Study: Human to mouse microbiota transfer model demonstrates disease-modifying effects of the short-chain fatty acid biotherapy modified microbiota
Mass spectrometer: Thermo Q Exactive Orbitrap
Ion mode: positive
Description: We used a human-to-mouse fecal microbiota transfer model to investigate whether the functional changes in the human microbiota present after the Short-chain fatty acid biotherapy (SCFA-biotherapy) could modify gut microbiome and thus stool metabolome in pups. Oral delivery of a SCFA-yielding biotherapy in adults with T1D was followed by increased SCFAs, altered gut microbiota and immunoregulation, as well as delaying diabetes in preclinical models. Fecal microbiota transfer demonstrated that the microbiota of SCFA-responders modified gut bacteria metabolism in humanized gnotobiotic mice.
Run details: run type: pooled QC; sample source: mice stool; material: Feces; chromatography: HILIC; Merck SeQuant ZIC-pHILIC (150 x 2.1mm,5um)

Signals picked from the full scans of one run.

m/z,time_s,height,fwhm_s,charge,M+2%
227.1026,831,1.1e6,10,-,-
309.1817,831,1.1e6,17,-,-
300.1077,831,1.0e6,26,-,-
121.0687,832,1.1e6,15,-,-
227.1397,833,2.0e6,17,-,-
403.1947,833,1.2e6,15,-,-
476.2361,833,1.1e6,45,-,-
90.0551,834,5.0e6,6,-,-
148.0972,834,4.5e6,17,-,-
283.1644,834,2.5e6,24,-,-
178.1080,834,1.9e6,16,-,-
388.1603,834,1.1e6,13,-,-
132.1023,835,3.6e6,16,-,-
274.1880,835,3.4e6,16,-,-
230.1130,835,2.9e6,19,-,-
173.0927,835,2.0e6,14,-,-
226.0828,835,1.8e6,19,-,-
417.1992,836,4.9e6,23,-,-
316.1506,836,4.3e6,19,1,-
294.1060,836,1.1e6,16,-,-
234.0978,837,5.3e6,35,-,-
322.1767,837,4.2e6,16,-,-
258.1334,837,3.5e6,31,-,-
313.1762,837,3.2e6,17,1,-
244.1296,837,2.4e6,27,-,-
191.1034,837,1.7e6,15,-,-
220.1298,837,1.3e6,15,-,-
286.1768,837,1.0e6,12,-,-
257.1250,837,1.0e6,16,-,-
278.0640,838,2.7e6,27,-,-
232.1186,838,2.4e6,21,-,-
229.0823,838,1.3e6,14,-,-
362.2084,838,1.1e6,41,-,-
312.1563,838,1.1e6,21,-,-
300.1921,839,1.9e6,18,-,-
416.2146,841,2.6e6,20,-,-
218.1028,841,2.1e6,24,-,-
162.1130,841,2.0e6,13,-,-
322.1394,841,1.3e6,16,-,-
188.1036,841,1.1e6,37,-,-
314.1239,842,1.3e6,17,-,-
338.1836,842,1.2e6,15,-,-
382.1977,842,1.2e6,38,-,-
193.0699,842,1.1e6,23,-,-
251.1329,842,1.0e6,16,-,-
373.1731,843,4.1e6,43,-,-
246.1818,843,3.3e6,17,-,-
178.0716,843,2.1e6,30,-,-
344.1554,843,1.2e6,54,-,-
420.1612,843,1.0e6,35,-,-
246.1090,844,2.7e6,21,-,-
208.6113,844,2.5e6,22,2,-
393.1507,844,1.5e6,18,-,-
225.1166,844,1.2e6,27,-,-
382.1711,845,1.6e6,17,-,-
326.1710,845,1.5e6,15,-,-
390.2002,845,1.2e6,16,-,-
261.1449,846,1.5e6,25,-,-
387.1887,846,1.4e6,38,-,-
369.1883,846,1.3e6,22,-,-
233.0639,846,1.2e6,19,-,-
280.0923,846,1.2e6,14,-,-
319.1629,846,1.2e6,22,-,-
460.2053,846,1.1e6,12,-,-
209.0928,847,3.5e6,15,-,-
368.1558,847,1.9e6,28,-,-
204.0985,847,1.6e6,22,-,-
224.0927,847,1.6e6,36,-,-
347.1813,847,1.5e6,21,-,-
434.2258,847,1.4e6,18,-,-
406.2195,847,1.1e6,24,-,-
219.1345,850,3.2e6,17,-,-
232.0822,850,2.5e6,93,-,-
223.0928,850,2.0e6,16,-,-
245.0755,850,1.5e6,13,-,-
327.1551,850,1.4e6,40,-,-
269.1136,851,4.3e6,14,-,-
276.1926,851,2.8e6,17,-,-
263.1242,851,2.8e6,34,-,-
474.1739,851,1.7e6,19,-,-
294.1669,851,1.3e6,19,-,-
343.1483,851,1.3e6,42,-,-
210.0976,852,1.7e6,25,-,-
313.1380,852,1.6e6,22,1,-
245.1137,853,2.3e6,25,-,-
353.1714,853,1.5e6,19,-,-
254.1504,853,1.1e6,18,-,-
270.1191,853,1.2e6,20,-,-
426.1994,854,1.5e6,18,-,-
241.1186,854,1.3e6,24,-,-
391.1829,854,1.1e6,6,-,-
389.1676,855,1.1e6,34,-,-
321.1294,856,2.2e6,22,-,-
394.2103,856,1.6e6,14,-,-
154.0979,856,1.1e6,22,-,-
174.0879,857,3.5e6,20,-,-
220.0822,857,3.3e6,47,-,-
278.1504,857,2.4e6,18,-,-
409.1808,857,1.1e6,58,-,-
379.1831,858,4.6e6,16,-,-
88.0393,858,1.9e6,15,-,-
190.1193,858,1.5e6,16,-,-
270.1538,858,1.3e6,14,-,-
295.1140,860,4.6e6,24,-,-
271.1290,860,2.5e6,32,-,-
228.0509,860,2.3e6,39,-,-
285.1575,860,1.7e6,19,-,-
386.1926,860,1.4e6,20,-,-
311.1604,861,3.4e6,16,1,-
273.1083,861,3.4e6,24,-,-
333.1653,861,1.9e6,20,-,-
466.2303,861,1.6e6,17,-,-
302.1700,862,2.4e6,25,-,-
332.1612,862,2.0e6,18,-,-
398.2033,862,1.4e6,17,-,-
308.1540,863,3.5e6,19,-,-
264.0719,863,2.7e6,20,-,-
352.1869,863,2.1e6,17,-,-
348.1459,863,1.4e6,20,-,-
172.0609,863,4.1e6,27,-,-
253.1105,863,2.0e6,16,1,-
300.1303,863,1.2e6,27,-,-
198.0438,864,3.2e6,22,-,-
279.1557,864,2.0e6,17,-,-
418.1832,864,1.1e6,27,-,-
255.0979,864,1.1e6,34,-,-
302.1542,865,1.5e6,15,-,-
286.1487,865,1.3e6,10,-,-
367.1710,865,1.2e6,10,-,-
256.0933,866,5.6e6,18,1,-
329.1710,866,3.3e6,23,1,-
384.2131,866,2.9e6,26,-,-
365.1825,866,2.0e6,16,-,-
358.1617,866,1.8e6,22,-,-
266.0962,866,1.3e6,22,-,-
259.0813,866,1.2e6,23,-,-
212.0537,867,5.0e6,28,-,-
236.1862,867,2.9e6,25,-,-
133.0691,867,2.6e6,15,-,-
309.1294,867,1.6e6,14,-,-
208.0723,868,3.9e6,33,-,-
161.0924,868,1.6e6,15,-,-
313.1149,868,1.1e6,23,-,-
381.1873,868,1.1e6,25,-,-
249.1451,869,2.3e6,18,-,-
324.1558,869,1.5e6,16,-,-
337.2128,869,1.3e6,13,-,-
429.1992,869,1.2e6,14,-,-
406.1939,869,1.1e6,23,-,-
446.1525,870,5.0e6,22,1,-
325.1760,871,1.3e6,24,-,-
432.1723,871,1.3e6,17,-,-
339.1555,871,1.1e6,19,-,-
228.0983,872,1.8e6,16,-,-
359.1575,872,1.7e6,25,-,-
357.1849,872,1.1e6,16,-,-
425.2404,872,1.1e6,51,-,-
125.0762,873,3.9e6,19,-,-
90.0550,873,3.9e6,5,-,-
371.1812,873,1.5e6,43,-,-
144.0659,873,1.4e6,25,-,-
317.1935,873,1.2e6,9,-,-
110.0714,873,3.7e6,16,-,-
251.1121,873,1.9e6,18,-,-
196.0821,873,1.3e6,23,-,-
165.0885,874,2.3e6,17,-,-
268.1037,874,2.2e6,45,-,-
421.1456,875,2.1e6,17,-,-
355.1863,875,1.4e6,15,-,-
244.0932,875,1.4e6,16,-,-
385.1737,875,1.1e6,10,-,-
253.1198,876,4.0e6,14,-,-
220.1185,876,1.9e6,41,-,-
272.1120,876,1.9e6,26,-,-
293.1711,876,1.2e6,16,-,-
254.1236,876,1.2e6,7,-,-
292.1393,877,2.5e6,14,-,-
343.1984,877,2.2e6,13,-,-
280.1033,877,1.3e6,26,-,-
166.0866,877,1.3e6,17,-,-
303.1191,877,1.3e6,36,-,-
383.1170,877,1.2e6,18,-,-
178.1079,878,2.7e6,12,-,-
453.2089,878,1.7e6,47,-,-
448.1943,878,1.6e6,26,-,-
427.1827,879,2.6e6,24,-,-
431.1670,879,1.7e6,25,-,-
218.1139,879,1.5e6,30,-,-
344.1979,879,1.4e6,34,-,-
202.0716,880,2.1e6,47,-,-
385.1243,880,1.2e6,23,-,-
319.1983,880,1.1e6,20,-,-
203.1033,881,4.0e6,16,-,-
398.1935,881,1.4e6,24,-,-
216.0982,882,2.0e6,16,-,-
373.1610,882,1.7e6,16,1,-
364.1876,882,1.3e6,24,-,-
400.2094,882,1.2e6,45,-,-
396.1876,882,1.1e6,27,-,-
278.1237,883,5.6e6,20,1,-
270.1190,884,1.7e6,17,-,-
194.1029,884,1.3e6,17,-,-
211.1080,884,1.1e6,26,-,-
248.1134,885,4.6e6,18,-,-
257.1132,885,2.0e6,14,-,-
94.0622,886,3.7e6,16,-,-
268.1288,886,1.3e6,18,-,-
529.2630,887,1.5e6,26,-,-
332.1291,887,1.1e6,9,-,-
410.1660,888,3.2e6,33,-,-
282.1565,888,1.5e6,18,-,-
331.1984,888,1.1e6,14,-,-
253.1112,888,1.1e6,15,-,-
267.0979,889,2.6e6,19,-,-
315.1542,889,2.5e6,43,-,-
307.1224,889,1.4e6,22,-,-
319.1498,889,1.3e6,23,-,-
298.1766,890,3.8e6,42,-,-
259.1405,890,3.7e6,16,-,-
148.0484,890,2.6e6,16,-,-
280.1397,890,2.3e6,31,-,-
314.1357,890,1.5e6,18,-,-
294.1476,890,1.4e6,20,-,-
292.0855,890,1.3e6,15,-,-
206.1028,891,4.3e6,23,1,-
247.0929,891,3.3e6,16,-,-
148.0409,891,2.0e6,5,-,-
148.0719,891,1.9e6,16,-,-
230.1229,891,1.3e6,17,-,-
288.0756,891,1.0e6,66,-,-
256.1185,892,3.4e6,22,-,-
287.1362,892,2.3e6,18,-,-
586.2838,892,1.0e6,16,-,-
337.1608,893,2.2e6,22,-,-
358.2095,893,1.6e6,16,-,-
149.0581,893,1.3e6,17,-,-
132.1022,893,1.1e6,16,-,-
308.0646,894,4.8e6,15,1,-
154.0746,894,4.3e6,15,-,-
418.2026,894,2.7e6,43,-,-
170.0429,894,2.4e6,17,-,-
112.0506,894,2.3e6,14,-,-
303.0685,894,1.2e6,23,-,-
227.0345,894,1.0e6,17,-,-
367.2230,894,2.3e6,16,1,-
324.1559,894,1.6e6,17,-,-
391.1833,894,1.2e6,26,-,-
290.1356,895,4.4e6,48,-,-
380.1557,895,1.1e6,27,-,-
351.1765,896,3.6e6,29,-,-
316.1873,896,2.2e6,19,1,-
230.0960,896,1.7e6,16,-,-
201.0875,896,1.5e6,14,-,-
349.2124,896,1.2e6,11,-,-
219.0980,897,2.7e6,44,-,-
226.0827,897,2.6e6,18,-,-
432.2465,897,1.6e6,24,-,-
403.1829,897,1.1e6,33,-,-
310.1137,898,4.7e6,22,-,-
176.0559,898,4.2e6,22,-,-
160.1084,898,2.6e6,15,-,-
341.1707,898,1.8e6,29,-,-
361.1727,898,1.6e6,16,-,-
271.1046,898,1.0e6,30,-,-
434.2148,899,2.1e6,21,-,-
393.1871,899,1.8e6,19,-,-
289.1876,899,1.7e6,17,-,-
158.0452,899,1.2e6,26,-,-
435.2020,899,1.1e6,10,-,-
259.0929,899,1.0e6,38,-,-
206.0454,900,4.4e6,16,-,-
228.0511,900,1.7e6,19,-,-
466.2309,900,1.4e6,12,-,-
346.1344,900,1.2e6,12,-,-
142.0502,900,1.1e6,28,-,-
236.1245,901,2.9e6,16,-,-
169.0588,901,2.2e6,13,-,-
358.1694,901,1.8e6,16,-,-
369.2137,901,1.7e6,16,-,-
264.0484,901,1.3e6,15,-,-
293.1346,901,1.3e6,31,-,-
430.1937,901,1.1e6,5,-,-
288.1203,902,2.2e6,23,-,-
283.1287,902,2.1e6,12,-,-
447.1732,902,1.4e6,21,-,-
282.1081,903,2.9e6,27,-,-
231.1091,903,1.4e6,16,-,-
120.0658,904,4.4e6,24,-,-
240.1347,904,3.0e6,22,-,-
404.1555,904,2.2e6,16,1,-
148.0736,904,1.5e6,9,-,-
375.1892,904,1.4e6,16,-,-
448.2051,904,1.0e6,15,-,-
264.1083,904,3.1e6,16,-,-
373.1725,904,2.0e6,23,-,-
242.0664,904,1.2e6,25,-,-
432.2102,904,1.2e6,19,-,-
147.0646,904,1.2e6,8,-,-
319.1627,904,1.2e6,17,-,-
136.0640,905,3.6e6,17,-,-
365.1056,905,3.1e6,17,-,-
332.1824,905,1.5e6,18,-,-
401.1923,905,1.1e6,25,-,-
272.1339,906,2.8e6,11,-,-
334.1605,906,2.4e6,37,-,-
309.1382,906,1.4e6,14,-,-
243.1090,907,1.4e6,15,-,-
533.2940,907,1.1e6,16,-,-
416.2151,908,2.6e6,59,-,-
145.0499,908,1.9e6,18,-,-
285.1441,908,1.9e6,15,-,-
330.1396,908,1.5e6,47,-,-
303.1781,908,1.4e6,20,-,-
241.0822,908,1.3e6,25,-,-
219.0272,908,1.3e6,13,-,-
250.0824,908,1.1e6,16,-,-
312.0832,909,5.4e6,15,1,-
342.1258,909,1.8e6,13,-,-
249.1084,909,1.6e6,26,-,-
406.1319,909,1.5e6,16,-,-
333.1648,909,1.1e6,24,-,-
245.1138,910,2.6e6,30,-,-
458.2656,910,2.1e6,48,-,-
311.1605,910,1.9e6,22,-,-
398.2034,910,1.6e6,22,-,-
272.1723,910,1.6e6,24,-,-
359.1569,910,1.3e6,27,-,-
206.0665,910,1.1e6,18,-,-
335.0644,911,3.4e6,16,1,-
354.2030,911,1.8e6,17,-,-
481.2150,911,1.4e6,19,-,-
384.1509,912,2.8e6,38,-,-
296.1609,912,1.4e6,27,-,-
256.6218,912,1.3e6,11,-,-
399.1765,912,1.2e6,33,-,-
371.2295,914,3.6e6,13,-,-
116.0344,914,1.9e6,14,-,-
313.1396,914,1.4e6,37,-,-
323.1322,915,1.1e6,10,-,-
376.1842,915,3.0e6,17,-,-
248.0592,915,1.6e6,17,-,-
88.0394,915,1.3e6,21,-,-
362.1923,915,1.1e6,18,-,-
318.1302,916,2.6e6,67,-,-
139.0556,916,2.2e6,10,-,-
301.6484,916,1.1e6,11,-,-
120.0904,917,3.1e6,15,-,-
501.2306,917,2.2e6,15,-,-
387.1770,917,1.5e6,17,-,-
460.2035,917,1.3e6,25,-,-
132.0771,917,1.2e6,14,-,-
118.0698,918,3.1e6,14,-,-
174.0878,918,3.0e6,27,-,-
291.1551,918,2.4e6,36,-,-
336.0485,918,1.8e6,16,-,-
386.2037,918,1.5e6,16,-,-
315.1785,919,1.0e6,23,-,-
130.1593,920,2.7e6,36,-,-
405.1727,920,1.1e6,18,-,-
275.1358,921,2.4e6,27,-,-
331.1497,921,1.9e6,31,-,-
139.0686,921,1.3e6,14,-,-
570.4230,921,1.1e6,16,-,-
285.1572,921,1.0e6,15,-,-
118.0749,922,3.8e6,11,-,-
232.0456,922,2.5e6,15,-,-
118.1209,922,2.3e6,11,-,-
87.0442,923,4.6e6,15,-,-
118.0934,923,4.0e6,14,-,-
205.0825,923,3.6e6,21,-,-
119.0837,923,3.0e6,16,-,-
86.0602,923,2.7e6,11,-,-
118.0541,923,2.2e6,7,-,-
248.1134,924,5.4e6,20,-,-
203.1144,924,4.7e6,16,-,-
496.3008,924,4.4e6,81,-,-
289.1514,924,1.7e6,17,-,-
118.1184,924,1.5e6,21,-,-
127.0392,924,1.1e6,20,-,-
185.0774,924,1.1e6,37,-,-
333.1434,924,1.0e6,15,-,-
330.1756,925,1.2e6,20,-,-
118.0969,925,3.4e6,5,-,-
298.1499,925,1.0e6,14,-,-
212.1217,926,4.9e6,15,-,-
118.0732,926,4.4e6,15,-,-
118.1037,926,3.5e6,6,-,-
373.1598,926,2.1e6,17,-,-
245.1865,926,1.1e6,19,-,-
247.1443,926,1.1e6,31,-,-
344.2549,926,1.1e6,20,-,-
122.0814,928,2.8e6,21,-,-
310.1769,928,2.6e6,25,-,-
327.1548,928,1.4e6,26,-,-
319.1258,928,1.2e6,14,-,-
254.0696,928,1.1e6,23,-,-
163.0605,929,3.4e6,37,-,-
415.1462,929,2.2e6,16,-,-
352.1605,929,2.0e6,31,-,-
199.1013,929,1.4e6,18,-,-
